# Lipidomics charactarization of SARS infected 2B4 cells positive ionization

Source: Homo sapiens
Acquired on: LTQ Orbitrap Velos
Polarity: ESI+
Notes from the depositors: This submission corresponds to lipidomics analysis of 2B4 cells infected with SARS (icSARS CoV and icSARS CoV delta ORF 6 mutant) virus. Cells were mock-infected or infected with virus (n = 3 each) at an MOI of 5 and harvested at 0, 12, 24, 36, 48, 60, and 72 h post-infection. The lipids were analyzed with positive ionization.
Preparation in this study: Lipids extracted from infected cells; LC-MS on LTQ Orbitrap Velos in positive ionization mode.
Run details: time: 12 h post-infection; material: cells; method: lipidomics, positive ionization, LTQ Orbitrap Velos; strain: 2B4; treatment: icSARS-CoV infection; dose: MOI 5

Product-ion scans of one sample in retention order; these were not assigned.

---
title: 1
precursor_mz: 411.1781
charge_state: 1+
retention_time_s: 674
mz_array: [132.9890, 261.0489, 393.1996, 243.0297, 277.0548, 110.9987, 215.0405, 392.3514, 394.2266, 365.1732, 375.2354, 119.0503]
intensity_array: [100, 49, 39, 36, 19, 10, 9, 8, 7, 6, 6, 5]

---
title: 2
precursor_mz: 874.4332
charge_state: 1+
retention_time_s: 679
mz_array: [857.2990, 689.5874, 856.4637, 741.2781, 839.4620, 282.9622, 614.6059, 559.2853, 793.4597, 787.4547, 592.5064, 773.5001, 740.3352, 828.3962, 818.4446, 763.4564, 821.5755, 569.3409]
intensity_array: [100, 91, 82, 67, 57, 33, 31, 25, 23, 21, 17, 15, 14, 13, 12, 12, 11, 11]

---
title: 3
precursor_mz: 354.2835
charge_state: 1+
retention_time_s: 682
mz_array: [103.0657, 175.0562, 337.2390]
intensity_array: [100, 81, 39]

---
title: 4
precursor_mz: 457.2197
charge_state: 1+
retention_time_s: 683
mz_array: [119.0470, 439.1837, 337.0915, 321.1083, 259.0471, 169.0072]
intensity_array: [100, 37, 15, 14, 5, 4]

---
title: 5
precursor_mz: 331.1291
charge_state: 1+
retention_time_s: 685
mz_array: [275.0528, 313.1505, 174.9708, 231.0416, 293.1518, 303.1530, 312.2140, 285.1491, 249.1060, 83.0572, 227.0036, 295.1924, 271.0990, 252.9846, 287.1216, 180.9572, 289.1641, 247.0380]
intensity_array: [100, 68, 50, 34, 11, 11, 10, 9, 9, 8, 8, 8, 8, 5, 5, 5, 4, 4]

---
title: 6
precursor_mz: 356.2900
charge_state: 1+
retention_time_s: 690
mz_array: [286.0081, 285.0080, 91.0570, 269.9766, 267.9974, 103.0748, 268.9770]
intensity_array: [100, 40, 14, 8, 6, 6, 4]

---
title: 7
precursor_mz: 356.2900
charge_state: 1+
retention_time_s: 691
mz_array: [103.0868, 339.2110, 177.0988, 175.0780, 104.0623, 176.0856, 105.0420, 338.2253, 267.9814, 266.9848]
intensity_array: [100, 81, 50, 49, 47, 46, 30, 21, 15, 5]

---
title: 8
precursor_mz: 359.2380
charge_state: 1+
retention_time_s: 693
mz_array: [341.1635, 303.0908, 321.1542, 342.1531, 285.0656, 313.1300, 331.2330, 323.2455, 271.1464, 327.0344, 299.1243, 315.1689, 317.2335, 277.1313, 289.0992]
intensity_array: [100, 24, 14, 13, 12, 12, 12, 10, 10, 8, 7, 7, 5, 5, 4]

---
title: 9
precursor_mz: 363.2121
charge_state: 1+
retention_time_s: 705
mz_array: [221.1497, 251.0454, 179.0666, 249.1445, 317.2247, 235.1290, 151.0718, 348.2063, 263.1237, 265.1393, 293.1339, 235.1652, 335.2178, 307.1078, 305.2072]
intensity_array: [100, 28, 18, 16, 15, 14, 14, 12, 10, 10, 9, 7, 7, 5, 5]

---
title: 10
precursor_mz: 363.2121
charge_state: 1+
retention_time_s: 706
mz_array: [333.2121, 307.1039, 293.1292, 263.0757, 345.1986, 317.2171, 249.1336, 335.1892, 195.0859, 327.0767, 259.1589]
intensity_array: [100, 63, 60, 37, 32, 26, 21, 14, 7, 5, 5]

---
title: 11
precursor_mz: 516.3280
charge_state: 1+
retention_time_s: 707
mz_array: [499.3245, 373.1678, 498.3100, 443.2527, 481.2693, 460.2737, 507.5129, 470.2903]
intensity_array: [100, 28, 19, 11, 10, 9, 8, 7]

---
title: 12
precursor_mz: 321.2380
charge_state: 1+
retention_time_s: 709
mz_array: [251.1232, 303.1720, 221.1035, 291.1922, 293.1263, 265.0859]
intensity_array: [100, 51, 14, 8, 7, 6]

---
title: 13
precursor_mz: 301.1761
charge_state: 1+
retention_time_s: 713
mz_array: [283.1271, 255.2280, 273.1395, 245.1140, 259.1967, 282.1780, 265.1288, 241.1007, 257.1093, 217.0561]
intensity_array: [100, 21, 17, 16, 8, 8, 7, 6, 5, 5]

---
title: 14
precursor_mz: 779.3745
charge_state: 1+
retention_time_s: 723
mz_array: [611.3298, 761.3887, 762.4726, 594.5695, 744.3974, 209.0158, 720.6100, 401.1606, 580.5971, 719.4512, 393.3677, 365.1727, 327.2030, 510.5366, 493.4040, 625.5107, 184.0891, 470.3278]
intensity_array: [100, 79, 51, 31, 30, 24, 20, 19, 16, 16, 15, 14, 14, 13, 11, 11, 11, 10]

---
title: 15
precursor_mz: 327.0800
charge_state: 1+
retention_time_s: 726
mz_array: [309.1526, 281.1163, 291.1602, 253.1344, 271.0881, 257.0897, 283.0963, 250.9741, 310.1281, 221.1478, 308.3110, 299.1057, 295.2588, 282.1726, 285.1604, 269.1205, 270.1313, 209.1645]
intensity_array: [100, 87, 56, 42, 32, 22, 19, 18, 14, 13, 10, 7, 7, 6, 6, 6, 5, 5]

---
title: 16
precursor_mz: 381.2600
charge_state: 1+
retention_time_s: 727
mz_array: [363.1904, 185.0466, 364.1753, 335.1874, 280.0906, 321.1496, 345.1943, 325.1205, 349.1543, 279.0968, 281.1150, 353.1826, 307.1719, 362.2012, 339.1628, 261.1604, 346.2475, 337.1552]
intensity_array: [100, 55, 27, 25, 20, 18, 16, 13, 12, 12, 10, 9, 8, 7, 6, 6, 6, 5]

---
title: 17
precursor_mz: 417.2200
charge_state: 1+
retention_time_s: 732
mz_array: [119.0411, 120.0486, 399.2140, 297.0939, 296.0975, 121.0389, 400.2126, 279.0846, 288.2519, 400.9760, 361.1620, 126.9893, 295.0941, 133.0063, 278.0862, 371.2000, 417.2144]
intensity_array: [100, 70, 35, 28, 20, 19, 14, 9, 7, 7, 6, 6, 6, 6, 6, 5, 5]

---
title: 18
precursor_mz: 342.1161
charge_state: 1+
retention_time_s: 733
mz_array: [133.0023, 324.1399, 98.0034, 115.9790, 97.0150, 265.0433, 323.1598, 151.0211, 150.0138, 266.0396, 235.0524, 325.1334, 236.0350, 177.9906, 296.1653, 281.2022, 285.1646, 286.1593]
intensity_array: [100, 70, 52, 51, 48, 44, 42, 36, 27, 23, 21, 18, 17, 14, 13, 11, 11, 7]

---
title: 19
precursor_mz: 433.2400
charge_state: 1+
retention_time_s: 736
mz_array: [119.0849, 253.1320, 98.9837, 165.0650, 299.1369, 283.1424, 177.0901]
intensity_array: [100, 13, 11, 10, 8, 6, 4]

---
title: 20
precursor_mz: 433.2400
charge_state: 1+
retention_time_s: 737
mz_array: [416.2036, 415.2130, 119.0380, 320.9065, 283.1109, 253.0948, 322.9073, 377.1276, 398.2243, 299.1648, 359.1956, 387.2474, 363.1823, 209.0848, 405.2680, 319.0431, 265.1340, 373.1774]
intensity_array: [100, 72, 45, 32, 31, 26, 21, 17, 15, 14, 12, 12, 11, 7, 7, 7, 7, 6]

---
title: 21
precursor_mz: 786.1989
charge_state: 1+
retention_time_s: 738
mz_array: [184.0724, 193.0485, 769.1709, 149.0226, 185.0761]
intensity_array: [100, 98, 21, 9, 6]

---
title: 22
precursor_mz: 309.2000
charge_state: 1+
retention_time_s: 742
mz_array: [221.1158, 253.1417, 115.0383, 309.2043, 193.1211, 165.0540, 277.1783, 133.1006, 175.1105]
intensity_array: [100, 86, 33, 20, 11, 7, 5, 4, 4]

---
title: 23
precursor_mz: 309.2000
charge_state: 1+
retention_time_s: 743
mz_array: [253.0753, 221.0482, 277.1050, 291.1622, 263.1324, 115.0016, 193.1668]
intensity_array: [100, 66, 55, 11, 9, 6, 4]

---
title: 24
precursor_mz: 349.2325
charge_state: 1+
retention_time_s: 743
mz_array: [279.1294, 249.1467, 331.2239, 321.2422, 319.2083]
intensity_array: [100, 65, 16, 6, 6]

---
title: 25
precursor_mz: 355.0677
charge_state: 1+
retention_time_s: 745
mz_array: [319.2222, 285.0081, 249.1444, 221.1497, 355.0684, 215.0431, 285.1210, 91.0570, 291.2277]
intensity_array: [100, 50, 46, 41, 30, 8, 7, 6, 4]

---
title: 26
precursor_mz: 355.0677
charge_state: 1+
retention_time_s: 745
mz_array: [319.2054, 285.0746, 337.1934, 266.9745]
intensity_array: [100, 13, 10, 8]

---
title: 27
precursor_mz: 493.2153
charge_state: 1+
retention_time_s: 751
mz_array: [476.1899, 475.3066, 325.1530, 135.0156, 209.0526, 457.2708, 458.2248, 465.3446, 437.2780, 297.1763, 447.3030, 419.1970, 327.1229, 433.2293, 474.5283, 484.7281, 357.1722, 423.3375]
intensity_array: [100, 45, 16, 13, 11, 10, 9, 8, 8, 8, 8, 7, 6, 6, 5, 5, 5, 4]

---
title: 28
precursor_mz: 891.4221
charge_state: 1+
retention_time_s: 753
mz_array: [873.4820, 874.4880, 856.5451, 706.6324, 755.6622, 831.5715, 845.4302, 835.3875, 861.4254, 631.6168, 855.5628, 705.5864, 754.7474, 847.6082, 804.4198, 803.6699, 782.7387, 846.9187]
intensity_array: [100, 76, 74, 57, 56, 45, 28, 25, 24, 20, 18, 14, 11, 11, 10, 10, 9, 8]

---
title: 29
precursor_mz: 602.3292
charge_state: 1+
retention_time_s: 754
mz_array: [585.2908, 567.2529, 337.1441, 584.2305, 469.2143, 289.1489, 487.1856, 572.2516]
intensity_array: [100, 59, 22, 13, 10, 7, 5, 4]

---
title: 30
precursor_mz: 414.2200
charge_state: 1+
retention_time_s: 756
mz_array: [397.1851, 396.2257, 280.0950, 263.0948, 279.0819, 133.0259, 379.2660]
intensity_array: [100, 36, 30, 24, 18, 5, 4]

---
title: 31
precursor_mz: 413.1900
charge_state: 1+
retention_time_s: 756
mz_array: [279.1021, 395.1685, 132.9952, 119.0498]
intensity_array: [100, 28, 15, 7]

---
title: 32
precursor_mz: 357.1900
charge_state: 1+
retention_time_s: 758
mz_array: [319.2222, 221.1498, 249.1445, 320.2256, 179.0666, 217.0400, 291.2276, 287.1180, 250.1480, 222.1537, 321.2285]
intensity_array: [100, 83, 67, 9, 9, 9, 7, 7, 6, 5, 5]

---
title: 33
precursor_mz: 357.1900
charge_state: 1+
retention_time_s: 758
mz_array: [319.2061, 287.1028, 320.2026, 321.1967, 339.1877]
intensity_array: [100, 12, 12, 7, 6]

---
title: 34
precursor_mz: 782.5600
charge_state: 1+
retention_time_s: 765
mz_array: [183.9799, 723.4968, 765.4397, 599.5247, 764.4222, 747.3917, 724.5251, 628.6127]
intensity_array: [100, 66, 15, 13, 7, 5, 5, 4]

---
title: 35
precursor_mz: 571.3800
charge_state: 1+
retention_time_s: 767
mz_array: [327.1615, 326.1644, 286.1192, 285.1236, 287.1125, 135.0354, 325.1701, 328.1655, 329.1858, 136.0109, 554.3996, 266.0900, 553.3118, 265.1074, 459.2717, 267.1122, 541.3131, 511.3814]
intensity_array: [100, 93, 87, 59, 56, 49, 42, 41, 34, 31, 24, 22, 18, 14, 14, 14, 11, 10]

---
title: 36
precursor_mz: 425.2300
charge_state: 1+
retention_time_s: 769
mz_array: [119.0424, 408.3540, 291.1447, 215.0562, 275.1233, 132.9968, 161.0789, 390.3360, 187.0799, 141.0263, 233.0910, 407.2604, 151.0216]
intensity_array: [100, 20, 19, 19, 17, 11, 11, 6, 6, 6, 6, 5, 5]

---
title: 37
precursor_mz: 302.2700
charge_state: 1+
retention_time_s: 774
mz_array: [102.0431, 120.0246, 284.1931, 116.0549, 246.0913, 242.2133, 245.1527, 266.2213, 256.1784]
intensity_array: [100, 49, 31, 17, 13, 9, 7, 6, 5]

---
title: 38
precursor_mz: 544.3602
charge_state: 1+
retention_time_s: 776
mz_array: [526.2950, 514.3392, 527.3481, 496.3258, 535.6154, 403.3216, 471.2812, 509.3111, 501.3792, 508.3206, 484.2841, 513.3956, 184.0145]
intensity_array: [100, 85, 62, 44, 12, 9, 7, 6, 6, 5, 4, 4, 4]

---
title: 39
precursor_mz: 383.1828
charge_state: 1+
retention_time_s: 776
mz_array: [119.0359, 365.2015, 347.1930, 215.0404, 233.0652, 133.0054, 203.0769, 327.1218, 157.0700, 173.0378, 313.0881, 364.2344, 187.0555, 355.1753, 366.2190, 249.0743, 353.2107, 337.1397]
intensity_array: [100, 47, 28, 24, 23, 10, 10, 10, 9, 9, 8, 7, 7, 6, 6, 6, 5, 4]

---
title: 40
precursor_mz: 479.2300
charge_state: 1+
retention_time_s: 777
mz_array: [226.0931, 225.0896, 133.0641, 147.0796, 228.1083, 461.0578, 409.1404, 405.1736, 227.1049, 419.9946, 119.0851, 233.1502, 247.1667, 359.1531, 401.9785, 280.0432, 455.0009, 435.5261]
intensity_array: [100, 73, 56, 38, 28, 24, 23, 22, 19, 18, 14, 10, 9, 9, 9, 7, 7, 7]

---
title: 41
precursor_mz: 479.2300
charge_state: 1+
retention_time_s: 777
mz_array: [461.1674, 462.1769, 228.0576, 479.2345, 227.0408, 423.2231, 409.0836, 405.1908, 470.9500, 443.2328, 433.3100, 419.3091, 470.2175, 462.9874, 361.2885, 441.2753, 225.1364, 344.2042]
intensity_array: [100, 88, 28, 27, 22, 15, 13, 11, 10, 10, 8, 7, 6, 6, 6, 5, 5, 5]

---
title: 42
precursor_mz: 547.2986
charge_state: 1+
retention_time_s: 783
mz_array: [530.2989, 529.2814, 538.4950, 517.1776, 511.2615, 411.1354, 233.0854, 501.2155, 512.3619, 273.0906, 491.2600, 475.3691, 427.1748, 413.1333, 251.1450, 393.2106, 477.2129, 519.3549]
intensity_array: [100, 76, 55, 40, 22, 19, 19, 14, 12, 12, 12, 11, 11, 10, 10, 9, 8, 8]

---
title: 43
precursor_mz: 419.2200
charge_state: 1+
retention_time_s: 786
mz_array: [402.3303, 135.0223, 349.2379, 401.2273, 383.1638, 363.1390, 384.2762, 285.0896, 345.2032, 385.2691, 373.2792, 325.1372, 107.0220, 337.1615]
intensity_array: [100, 64, 27, 26, 19, 16, 15, 14, 10, 9, 6, 6, 5, 4]

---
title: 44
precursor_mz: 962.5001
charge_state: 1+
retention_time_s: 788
mz_array: [777.4322, 493.2696, 945.5220, 209.1449]
intensity_array: [100, 75, 33, 6]

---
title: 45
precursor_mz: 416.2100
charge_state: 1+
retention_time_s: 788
mz_array: [119.0850, 120.0883, 398.2670]
intensity_array: [100, 57, 11]

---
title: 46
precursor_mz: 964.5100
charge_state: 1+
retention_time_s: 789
mz_array: [779.4495, 947.5078, 778.4752, 494.3329, 495.2749, 493.2155, 946.5707, 209.1123, 929.5421, 777.3011, 870.4460]
intensity_array: [100, 55, 46, 44, 40, 23, 18, 9, 7, 5, 4]

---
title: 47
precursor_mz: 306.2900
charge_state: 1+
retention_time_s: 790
mz_array: [257.2492, 287.2763, 122.0420, 256.2652, 123.0456, 258.2548]
intensity_array: [100, 39, 19, 8, 7, 5]

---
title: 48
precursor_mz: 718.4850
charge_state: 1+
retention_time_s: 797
mz_array: [183.9989, 577.5120, 701.4307, 700.3521, 683.4518]
intensity_array: [100, 51, 20, 9, 5]

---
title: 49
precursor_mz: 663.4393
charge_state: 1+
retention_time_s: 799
mz_array: [646.4413, 603.4106, 607.3796, 645.3634]
intensity_array: [100, 67, 12, 7]

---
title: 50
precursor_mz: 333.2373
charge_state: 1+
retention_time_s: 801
mz_array: [315.2123, 233.1211, 263.1178, 303.2034, 287.2157, 277.1356, 316.2444, 305.2920, 314.3134, 249.1314, 297.2898, 127.0550, 291.1440, 251.1471, 151.0401, 259.2183]
intensity_array: [100, 70, 43, 16, 14, 12, 11, 11, 11, 9, 9, 7, 7, 7, 6, 5]

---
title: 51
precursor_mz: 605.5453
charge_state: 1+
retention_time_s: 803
mz_array: [265.2222, 304.2439, 352.1772, 587.3531, 267.2147, 588.3392, 321.2612, 247.2374, 531.5272, 589.3945, 494.3427, 341.2872, 135.0254, 575.3283, 559.2433, 302.2586, 549.3983, 266.2634]
intensity_array: [100, 75, 49, 43, 41, 28, 21, 20, 19, 13, 12, 11, 11, 11, 10, 9, 9, 7]

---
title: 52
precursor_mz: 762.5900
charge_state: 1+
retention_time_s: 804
mz_array: [184.0091, 577.5424, 185.0192, 186.0146, 745.4626, 727.4120, 621.5250, 744.3907]
intensity_array: [100, 69, 29, 13, 11, 5, 4, 4]

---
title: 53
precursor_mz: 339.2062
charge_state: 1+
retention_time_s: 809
mz_array: [283.0933, 295.1353, 321.1754, 239.0795, 303.2229, 277.1583, 279.1202, 283.7422, 269.0602]
intensity_array: [100, 19, 17, 14, 7, 7, 6, 5, 4]

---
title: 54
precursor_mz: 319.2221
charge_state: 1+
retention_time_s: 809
mz_array: [249.1048, 221.1254, 301.1517, 291.1989, 263.1090]
intensity_array: [100, 18, 17, 12, 5]

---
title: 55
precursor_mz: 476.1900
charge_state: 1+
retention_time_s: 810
mz_array: [371.2241, 459.2691, 353.2160, 458.2600, 420.2202, 367.1937, 441.2447, 430.2866, 405.2643, 342.1689, 119.0247, 438.3550, 440.2767, 457.3416, 419.2523, 406.3376, 417.2357, 335.2092]
intensity_array: [100, 61, 39, 36, 33, 33, 9, 8, 8, 8, 8, 7, 6, 6, 6, 6, 5, 4]

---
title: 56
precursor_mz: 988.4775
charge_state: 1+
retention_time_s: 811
mz_array: [493.1996, 971.5726, 803.3744, 519.1949, 928.6071, 737.3123, 970.4818, 235.0823, 927.7383, 569.2885, 209.1358, 777.5087, 953.4388]
intensity_array: [100, 97, 78, 76, 68, 17, 16, 6, 6, 5, 5, 5, 4]

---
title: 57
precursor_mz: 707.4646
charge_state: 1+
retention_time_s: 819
mz_array: [184.0723, 133.0851, 185.0759, 277.2152, 233.1883]
intensity_array: [100, 18, 16, 13, 6]

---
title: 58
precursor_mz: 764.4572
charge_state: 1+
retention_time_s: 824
mz_array: [729.3683, 271.0175, 747.5032, 156.9375, 704.4672, 623.4940, 385.0901, 499.1357, 687.3332, 229.0191]
intensity_array: [100, 47, 37, 20, 16, 12, 11, 6, 5, 4]

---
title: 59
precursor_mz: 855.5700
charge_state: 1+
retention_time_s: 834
mz_array: [838.5725, 795.5778, 837.6152, 794.6229, 839.2825]
intensity_array: [100, 98, 76, 17, 4]

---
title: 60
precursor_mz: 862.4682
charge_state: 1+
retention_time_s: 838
mz_array: [827.4457, 845.5625, 677.4723, 844.4925]
intensity_array: [100, 8, 7, 6]
